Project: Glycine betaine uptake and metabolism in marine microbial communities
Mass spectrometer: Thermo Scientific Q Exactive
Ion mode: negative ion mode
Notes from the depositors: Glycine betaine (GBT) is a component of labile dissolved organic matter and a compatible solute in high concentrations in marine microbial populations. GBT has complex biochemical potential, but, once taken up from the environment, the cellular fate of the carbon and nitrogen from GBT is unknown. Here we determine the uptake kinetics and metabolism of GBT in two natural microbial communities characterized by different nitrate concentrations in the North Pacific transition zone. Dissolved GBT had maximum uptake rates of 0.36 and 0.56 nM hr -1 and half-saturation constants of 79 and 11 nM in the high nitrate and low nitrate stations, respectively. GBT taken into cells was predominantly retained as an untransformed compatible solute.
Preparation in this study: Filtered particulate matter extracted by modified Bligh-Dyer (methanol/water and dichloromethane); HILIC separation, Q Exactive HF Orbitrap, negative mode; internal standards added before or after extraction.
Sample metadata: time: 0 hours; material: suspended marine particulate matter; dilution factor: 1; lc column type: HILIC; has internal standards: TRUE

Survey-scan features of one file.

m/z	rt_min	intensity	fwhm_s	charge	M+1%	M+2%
60.967	1.10	1.6e5	12	-	-	-
129.091	1.10	1.3e5	33	-	-	-
146.024	1.13	1.1e5	18	-	-	-
157.012	1.13	1.0e5	7	-	-	-
60.979	1.15	2.5e5	50	-	-	-
158.007	1.16	3.8e5	82	-	-	-
283.637	1.16	1.2e5	23	-	-	-
281.249	1.19	8.6e4	12	-	-	-
92.024	1.21	4.5e5	10	-	-	-
68.013	1.21	4.2e5	5	-	-	-
111.055	1.21	3.2e5	8	-	-	-
99.019	1.21	2.1e5	9	-	-	-
138.066	1.21	1.9e5	10	-	-	-
114.019	1.21	1.9e5	9	-	-	-
124.051	1.21	1.9e5	19	-	-	-
87.008	1.21	1.3e5	20	-	-	-
145.051	1.22	5.8e5	9	-	-	-
103.998	1.22	8.9e4	7	-	-	-
157.051	1.24	2.7e5	10	-	-	-
147.067	1.24	2.4e5	8	-	-	-
198.078	1.24	1.7e5	11	-	-	-
212.017	1.24	7.6e4	7	-	-	-
123.901	1.26	1.7e5	23	-	-	-
336.328	1.26	1.3e5	6	-	-	-
88.003	1.26	1.1e5	9	-	-	-
102.055	1.26	9.1e4	7	-	-	-
136.891	1.27	1.3e5	7	-	-	-
284.268	1.30	2.6e5	39	-	-	-
141.001	1.32	1.8e5	21	-	-	-
239.140	1.32	1.3e5	25	-	-	-
115.039	1.32	1.1e5	36	-	-	-
89.023	1.32	8.2e4	6	-	-	-
256.236	1.33	2.7e5	81	-	-	-
228.074	1.33	2.0e5	16	-	-	-
109.941	1.33	9.9e4	5	-	-	-
146.024	1.37	1.5e5	24	-	-	-
120.056	1.38	6.5e5	11	-	-	-
130.040	1.38	5.4e5	6	-	-	-
121.051	1.38	5.0e5	4	-	-	-
171.067	1.38	4.9e5	8	-	-	-
118.040	1.38	4.8e5	8	-	-	-
133.051	1.38	4.5e5	5	-	-	-
105.045	1.38	4.0e5	4	-	-	-
76.969	1.40	1.0e5	26	-	-	-
61.004	1.41	2.3e5	15	-	-	-
336.327	1.43	1.4e5	8	-	-	-
114.018	1.43	1.1e5	7	-	-	-
138.910	1.43	1.0e5	9	-	-	-
92.049	1.46	1.7e5	33	-	-	-
228.068	1.51	1.9e5	18	-	-	-
165.019	1.51	8.6e4	16	-	-	-
60.967	1.52	1.9e5	15	-	-	-
65.013	1.56	5.6e5	5	-	-	-
148.051	1.56	4.3e5	5	-	-	-
186.078	1.56	3.8e5	9	-	-	-
107.043	1.56	3.8e5	5	-	-	-
136.051	1.56	3.8e5	5	-	-	-
157.051	1.56	3.7e5	9	-	-	-
138.066	1.56	3.5e5	8	-	-	-
150.066	1.56	3.2e5	5	-	-	-
134.035	1.56	3.2e5	20	-	-	-
111.055	1.56	3.0e5	9	-	-	-
147.067	1.56	3.0e5	14	-	-	-
124.051	1.56	2.6e5	6	-	-	-
110.035	1.56	2.2e5	12	-	-	-
99.019	1.56	1.4e5	9	-	-	-
61.003	1.57	3.7e5	5	-	-	-
72.008	1.57	1.5e5	16	-	-	-
157.011	1.59	1.1e5	14	-	-	-
576.742	1.59	9.3e4	5	-	-	-
61.017	1.60	1.6e5	7	-	-	-
87.008	1.60	1.3e5	23	-	-	-
132.056	1.68	5.2e5	7	-	-	-
228.063	1.68	2.0e5	9	-	-	-
61.027	1.70	2.9e5	22	-	-	-
60.974	1.70	1.8e5	55	-	-	-
60.870	1.71	5.9e5	5	-	-	-
95.024	1.71	2.5e5	23	-	-	-
60.978	1.71	2.5e5	8	-	-	-
114.019	1.71	1.9e5	9	-	-	-
146.965	1.71	1.5e5	100	-	-	-
111.019	1.71	1.3e5	9	-	-	-
317.140	1.73	5.5e5	6	-	-	-
129.091	1.73	1.1e5	20	-	-	-
239.140	1.75	1.3e5	7	-	-	-
138.910	1.76	1.3e5	7	-	-	-
115.039	1.78	1.5e5	14	-	-	-
102.055	1.78	1.2e5	9	-	-	-
144.964	1.79	3.8e5	6	-	-	-
228.060	1.79	1.7e5	9	-	-	-
61.017	1.81	2.1e5	13	-	-	-
188.939	1.82	4.0e5	179	-	-	-
60.979	1.82	2.2e5	26	-	-	-
154.087	1.84	9.4e4	4	-	-	-
109.941	1.84	9.3e4	10	-	-	-
241.145	1.89	2.7e5	7	-	-	-
197.154	1.89	1.9e5	10	-	-	-
134.035	1.90	3.3e5	7	-	-	-
105.045	1.90	3.3e5	9	-	-	-
96.008	1.90	1.2e5	6	-	-	-
92.024	1.92	4.0e5	9	-	-	-
186.078	1.92	3.2e5	6	-	-	-
111.055	1.92	2.6e5	4	-	-	-
68.013	1.92	2.4e5	9	-	-	-
118.040	1.92	2.4e5	12	-	-	-
159.067	1.92	2.3e5	7	-	-	-
147.067	1.92	2.2e5	9	-	-	-
228.056	1.92	2.1e5	11	-	-	-
110.035	1.92	1.8e5	5	-	-	-
112.998	1.92	1.5e5	30	-	-	-
99.019	1.92	1.2e5	7	-	-	-
229.145	1.93	2.5e5	8	-	-	-
114.019	1.93	1.3e5	4	-	-	-
309.171	1.95	1.1e5	6	-	-	-
293.176	1.98	6.0e5	9	1	17	-
246.930	1.98	9.3e4	8	-	-	-
201.149	2.00	3.8e5	8	-	-	-
199.170	2.01	5.2e5	11	-	-	-
336.328	2.01	9.4e4	9	-	-	-
61.027	2.03	3.2e5	9	-	-	-
123.901	2.03	1.6e5	29	-	-	-
187.133	2.05	5.9e5	8	-	-	-
185.154	2.05	3.9e5	7	-	-	-
131.035	2.06	6.5e5	7	-	-	-
105.045	2.06	6.5e5	6	-	-	-
134.035	2.06	6.1e5	6	-	-	-
150.066	2.06	6.0e5	5	-	-	-
171.067	2.06	5.9e5	15	-	-	-
163.062	2.06	5.7e5	10	-	-	-
157.051	2.06	5.6e5	7	-	-	-
123.055	2.06	5.4e5	6	-	-	-
198.078	2.06	3.3e5	7	-	-	-
95.024	2.06	2.7e5	7	-	-	-
228.053	2.06	2.0e5	10	-	-	-
137.035	2.06	1.5e5	7	-	-	-
72.008	2.06	1.5e5	8	-	-	-
74.993	2.08	1.3e5	7	-	-	-
311.169	2.08	1.0e5	9	-	-	-
61.005	2.09	2.4e5	25	-	-	-
60.979	2.09	2.1e5	26	-	-	-
253.145	2.11	4.7e5	7	-	-	-
209.154	2.11	2.0e5	8	-	-	-
239.140	2.11	1.2e5	28	-	-	-
138.910	2.11	1.0e5	9	-	-	-
165.040	2.12	2.7e5	11	-	-	-
172.062	2.12	1.8e5	9	-	-	-
121.051	2.14	5.8e5	5	-	-	-
61.017	2.14	3.4e5	12	-	-	-
60.967	2.14	2.2e5	7	-	-	-
180.840	2.15	2.2e5	16	-	-	-
390.848	2.15	1.5e5	8	-	-	-
96.008	2.15	1.1e5	15	-	-	-
176.843	2.17	3.9e5	10	-	-	-
60.957	2.19	3.0e5	12	-	-	-
178.843	2.19	2.6e5	9	-	-	-
392.847	2.19	2.4e5	7	-	-	-
61.009	2.19	1.7e5	17	-	-	-
213.149	2.19	1.6e5	5	-	-	-
187.097	2.19	1.3e5	13	-	-	-
222.791	2.19	1.3e5	9	-	-	-
82.029	2.20	5.6e5	5	-	-	-
110.035	2.20	3.6e5	14	-	-	-
61.005	2.20	2.2e5	7	-	-	-
167.877	2.20	2.0e5	12	-	-	-
108.056	2.20	1.9e5	8	-	-	-
190.073	2.20	1.4e5	6	-	-	-
560.876	2.20	1.0e5	7	-	-	-
130.040	2.22	5.5e5	16	-	-	-
111.055	2.22	4.3e5	7	-	-	-
81.045	2.22	4.0e5	5	-	-	-
159.067	2.22	3.9e5	8	-	-	-
147.067	2.22	3.7e5	7	-	-	-
150.066	2.22	3.4e5	9	-	-	-
138.066	2.22	3.1e5	8	-	-	-
134.071	2.22	2.5e5	7	-	-	-
165.019	2.22	1.9e5	19	-	-	-
111.019	2.22	1.4e5	7	-	-	-
177.091	2.22	1.3e5	5	-	-	-
199.134	2.23	1.3e5	7	-	-	-
383.881	2.23	1.3e5	7	-	-	-
159.102	2.25	5.7e5	6	-	-	-
201.149	2.25	2.0e5	6	-	-	-
169.877	2.25	1.8e5	12	-	-	-
227.129	2.28	1.8e5	7	-	-	-
112.985	2.29	3.3e5	8	-	-	-
141.000	2.29	1.4e5	21	-	-	-
61.027	2.31	2.6e5	12	-	-	-
207.012	2.31	2.4e5	8	-	-	-
146.965	2.31	1.1e5	8	-	-	-
214.080	2.34	2.1e5	31	-	-	-
155.071	2.34	1.7e5	6	-	-	-
163.076	2.34	8.8e4	11	-	-	-
82.040	2.37	6.4e5	7	-	-	-
145.051	2.37	6.1e5	9	-	-	-
65.013	2.37	4.8e5	7	-	-	-
105.045	2.37	4.6e5	4	-	-	-
92.024	2.37	4.2e5	7	-	-	-
148.051	2.37	4.2e5	6	-	-	-
150.066	2.37	3.5e5	5	-	-	-
118.040	2.37	3.2e5	10	-	-	-
